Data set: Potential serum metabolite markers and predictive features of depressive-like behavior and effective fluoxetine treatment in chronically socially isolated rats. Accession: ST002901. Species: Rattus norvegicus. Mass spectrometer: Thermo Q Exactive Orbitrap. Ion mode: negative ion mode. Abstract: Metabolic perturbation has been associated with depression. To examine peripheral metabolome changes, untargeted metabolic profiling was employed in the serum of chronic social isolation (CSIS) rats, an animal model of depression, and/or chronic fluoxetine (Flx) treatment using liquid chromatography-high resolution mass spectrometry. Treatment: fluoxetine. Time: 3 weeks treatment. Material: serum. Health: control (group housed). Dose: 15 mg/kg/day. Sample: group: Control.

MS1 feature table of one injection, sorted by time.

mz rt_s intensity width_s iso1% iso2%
329.1090 612 9.0e4 23 - -
163.0259 612 8.7e4 32 - -
195.0517 612 8.3e4 26 - -
340.9602 612 6.6e4 29 - -
319.9838 612 5.4e4 19 - -
163.0622 612 5.1e4 23 - -
126.9372 615 4.2e5 48 - -
120.0138 615 1.2e5 29 - -
129.0206 615 1.1e5 81 - -
342.9572 615 7.6e4 26 - -
186.9347 615 7.6e4 23 - -
390.8702 615 6.3e4 42 - -
144.0677 615 5.9e4 42 - -
162.8950 615 5.7e4 20 - -
310.0966 615 4.4e4 10 - -
192.9294 615 4.1e4 69 - -
240.9789 615 3.7e4 10 - -
189.9324 615 3.7e4 13 - -
380.2570 615 3.6e4 13 - -
164.8370 619 4.0e5 16 - -
187.9425 619 3.0e5 26 - -
232.9314 619 1.6e5 33 25 -
102.9579 619 1.4e5 20 - -
140.9872 619 1.0e5 23 - -
229.9373 619 9.3e4 45 - -
92.9287 619 9.0e4 16 - -
96.0100 619 6.3e4 49 - -
160.8977 619 5.5e4 48 - -
119.9483 619 5.4e4 20 - -
323.0791 619 3.6e4 13 - -
205.0359 619 3.3e4 26 - -
178.8813 619 2.8e4 30 - -
157.9322 619 2.7e4 20 - -
256.0863 619 2.2e4 23 - -
249.9421 619 1.9e4 20 - -
168.9820 619 1.8e4 13 - -
457.2364 619 1.5e4 20 - -
77.0148 619 1.4e4 23 - -
187.8617 622 1.7e5 13 - -
155.8752 622 1.6e5 26 - -
189.8588 622 1.0e5 13 - -
158.8477 622 9.6e4 13 - -
157.8730 622 8.2e4 20 - -
94.9258 622 5.2e4 13 - -
141.8691 622 4.9e4 13 - -
174.0416 622 3.6e4 10 - -
89.0079 622 2.3e4 23 - -
100.0050 622 2.1e4 23 - -
89.0374 622 2.0e4 20 - -
89.0437 622 1.7e4 23 - -
565.3334 622 1.7e4 10 - -
94.9728 622 1.2e4 20 - -
134.8663 625 3.2e5 20 - -
130.0521 625 9.7e4 16 - -
170.8341 625 4.3e4 16 - -
248.9217 625 3.8e4 13 - -
221.9032 625 3.0e4 13 - -
224.9997 625 1.1e4 16 - -
132.0678 628 3.8e5 13 - -
98.9500 628 3.0e5 16 - -
146.9671 628 1.2e5 13 - -
208.9351 628 5.4e4 16 - -
168.8371 628 3.6e4 13 - -
229.1194 628 2.6e4 13 - -
180.9739 628 2.5e4 23 - -
267.9527 628 2.0e4 13 - -
143.0724 628 1.9e4 23 - -
210.9321 628 1.9e4 16 - -
185.1191 628 1.7e4 20 - -
124.0207 628 1.6e4 20 - -
84.9911 628 1.5e4 20 - -
82.9464 628 1.4e4 23 - -
77.0157 628 1.0e4 16 - -
171.9479 632 3.3e5 13 - -
86.0002 632 2.6e5 16 - -
188.9504 632 2.4e5 10 - -
201.9582 632 1.4e5 13 - -
221.0126 632 1.1e5 20 - -
117.9301 632 1.1e5 16 - -
278.1243 632 8.9e4 20 - -
229.9526 632 7.9e4 20 - -
83.0255 632 7.7e4 26 - -
259.9628 632 6.8e4 13 - -
233.9301 632 6.5e4 26 - -
128.9301 632 5.8e4 16 - -
114.9354 632 4.5e4 16 - -
245.9473 632 4.5e4 13 - -
135.9721 632 4.4e4 39 - -
172.9587 632 4.2e4 26 - -
96.9611 632 3.8e4 20 - -
192.9891 632 3.6e4 20 - -
146.9234 632 2.6e4 13 - -
174.9569 632 2.4e4 16 - -
129.9769 632 2.4e4 23 - -
218.9638 632 2.1e4 16 - -
211.1093 632 1.9e4 16 - -
148.9922 632 1.8e4 20 - -
149.0253 632 1.2e4 20 - -
194.0828 632 1.2e4 20 - -
189.9411 632 1.0e4 13 - -
